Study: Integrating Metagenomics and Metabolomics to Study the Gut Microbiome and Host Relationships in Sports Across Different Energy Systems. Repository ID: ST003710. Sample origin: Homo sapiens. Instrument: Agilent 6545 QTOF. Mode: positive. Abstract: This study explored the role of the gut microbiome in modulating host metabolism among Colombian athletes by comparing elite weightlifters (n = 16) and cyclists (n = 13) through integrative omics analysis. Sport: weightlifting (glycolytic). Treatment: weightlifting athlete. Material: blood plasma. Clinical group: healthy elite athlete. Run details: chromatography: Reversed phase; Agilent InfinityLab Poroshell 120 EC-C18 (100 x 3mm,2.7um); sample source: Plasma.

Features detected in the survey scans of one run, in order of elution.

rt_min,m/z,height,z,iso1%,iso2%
14.06,117.055,4.9e3,-,-,-
14.06,251.128,4.8e3,-,-,-
14.06,99.080,4.8e3,-,-,-
14.06,187.097,4.7e3,-,-,-
14.06,69.034,4.7e3,-,-,-
14.06,333.170,4.4e3,1,34,-
14.06,221.118,4.2e3,-,-,-
14.06,117.070,3.9e3,-,-,-
14.06,217.159,3.5e3,-,-,-
14.06,120.057,3.5e3,-,-,-
14.06,102.092,3.4e3,-,-,-
14.06,83.086,3.3e3,-,-,-
14.06,97.065,3.2e3,-,-,-
14.06,91.054,3.2e3,-,-,-
14.06,625.396,3.1e3,-,-,-
14.06,115.076,3.1e3,-,-,-
14.06,93.070,2.9e3,-,-,-
14.06,67.055,2.7e3,-,-,-
14.06,129.055,2.6e3,-,-,-
14.06,97.029,2.4e3,-,-,-
14.06,115.039,2.3e3,-,-,-
14.06,73.029,2.1e3,-,-,-
14.06,83.049,2.0e3,-,-,-
14.06,137.096,1.8e3,-,-,-
14.07,87.081,5.6e3,-,-,-
14.07,247.133,4.8e3,-,-,-
14.07,57.034,4.6e3,-,-,-
14.07,57.070,4.5e3,-,-,-
14.07,99.044,4.1e3,-,-,-
14.07,111.044,3.9e3,-,-,-
14.07,95.086,3.3e3,-,-,-
14.07,544.361,3.1e3,-,-,-
14.07,543.344,2.5e3,-,-,-
14.07,150.112,2.4e3,-,-,-
14.07,131.086,2.4e3,-,-,-
14.07,60.045,2.4e3,-,-,-
14.07,55.054,2.1e3,-,-,-
14.07,159.117,1.5e3,-,-,-
14.07,118.123,1.4e3,-,-,-
14.07,605.334,1.3e3,-,-,-
14.09,194.118,4.5e3,-,-,-
14.09,746.567,3.9e3,1,55,-
14.09,177.112,2.1e3,-,-,-
14.09,147.116,2.0e3,-,-,-
14.09,298.380,1.1e3,-,-,-
14.11,297.083,7.9e3,-,-,-
14.11,281.051,6.2e3,-,-,-
14.11,225.043,5.5e3,-,-,-
14.11,371.101,5.3e3,-,-,-
14.11,224.065,3.7e3,-,-,-
14.11,812.548,1.4e3,-,-,-
14.12,702.538,3.6e3,-,-,-
14.12,415.321,1.7e3,-,-,-
14.12,742.620,1.6e3,-,-,-
14.12,121.072,1.5e3,-,-,-
14.14,281.248,8.2e3,-,-,-
14.14,299.258,2.5e3,-,-,-
14.14,505.349,1.8e3,-,-,-
14.14,764.524,1.6e3,-,-,-
14.14,702.562,1.4e3,-,-,-
14.16,344.262,3.6e3,-,-,-
14.16,618.422,2.2e3,-,-,-
14.16,263.238,2.0e3,-,-,-
14.16,97.101,2.0e3,-,-,-
14.16,860.500,2.0e3,-,-,-
14.16,158.154,1.8e3,-,-,-
14.16,105.034,1.4e3,-,-,-
14.17,121.065,5.5e3,-,-,-
14.17,809.649,5.4e3,-,-,-
14.17,163.075,1.7e3,-,-,-
14.17,774.622,1.7e3,-,-,-
14.17,678.508,1.7e3,-,-,-
14.17,890.523,1.6e3,1,53,-
14.17,121.040,1.5e3,-,-,-
14.17,826.555,1.3e3,-,-,-
14.17,864.504,1.3e3,-,-,-
14.19,465.357,5.3e3,1,37,-
14.19,658.510,4.0e3,1,45,-
14.19,57.935,3.7e3,-,-,-
14.19,251.047,3.5e3,-,-,-
14.19,574.396,2.8e3,-,-,-
14.19,734.611,1.6e3,-,-,-
14.19,944.470,1.2e3,-,-,-
14.21,407.353,7.4e3,-,-,-
14.21,297.083,6.2e3,-,-,-
14.21,225.043,5.0e3,-,-,-
14.21,425.363,3.2e3,-,-,-
14.21,797.588,2.8e3,-,-,-
14.21,207.033,2.6e3,-,-,-
14.21,355.069,2.4e3,-,-,-
14.21,575.396,2.0e3,-,-,-
14.21,283.263,1.9e3,-,-,-
14.21,524.452,1.9e3,-,-,-
14.21,223.170,1.8e3,-,-,-
14.22,335.295,8.1e3,1,26,-
14.22,374.303,7.7e3,1,27,-
14.22,279.232,5.6e3,-,-,-
14.22,501.395,5.2e3,-,-,-
14.22,502.398,2.8e3,-,-,-
14.22,123.117,1.8e3,-,-,-
